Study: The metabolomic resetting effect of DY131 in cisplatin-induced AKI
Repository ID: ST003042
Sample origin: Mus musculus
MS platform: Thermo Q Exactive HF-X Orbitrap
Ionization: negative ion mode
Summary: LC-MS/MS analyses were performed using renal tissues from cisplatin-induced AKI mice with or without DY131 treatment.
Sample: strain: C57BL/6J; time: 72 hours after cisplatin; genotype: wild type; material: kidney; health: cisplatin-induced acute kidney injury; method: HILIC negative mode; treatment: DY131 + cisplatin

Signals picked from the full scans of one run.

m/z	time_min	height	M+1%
151.039	3.16	1.2e5	-
233.005	3.16	7.1e4	-
328.483	3.16	6.8e4	-
385.223	3.18	1.4e5	-
840.002	3.18	4.9e4	-
979.347	3.18	4.8e4	-
321.094	3.19	1.7e5	-
248.978	3.19	7.4e4	-
329.482	3.19	7.2e4	-
330.481	3.19	5.7e4	-
464.985	3.19	4.3e4	-
331.479	3.19	4.0e4	-
981.341	3.19	3.8e4	-
144.969	3.21	1.8e5	-
123.948	3.21	1.7e5	-
70.945	3.21	1.7e5	-
125.945	3.21	1.6e5	-
72.942	3.21	1.4e5	-
836.008	3.21	7.6e4	-
838.672	3.21	5.9e4	-
498.990	3.21	4.6e4	-
694.666	3.21	4.4e4	-
946.008	3.21	3.6e4	-
132.867	3.22	2.3e5	-
89.968	3.22	2.3e5	-
106.921	3.22	7.9e4	-
356.982	3.22	6.9e4	-
355.984	3.22	6.6e4	-
250.976	3.22	5.5e4	-
499.656	3.22	3.4e4	-
145.991	3.24	1.2e5	-
168.913	3.26	1.4e5	-
149.044	3.26	1.0e5	-
277.155	3.26	8.5e4	-
283.083	3.26	6.4e4	-
230.025	3.26	5.7e4	-
325.184	3.27	1.1e5	-
156.006	3.27	9.0e4	-
84.008	3.27	8.9e4	-
371.207	3.29	1.9e5	-
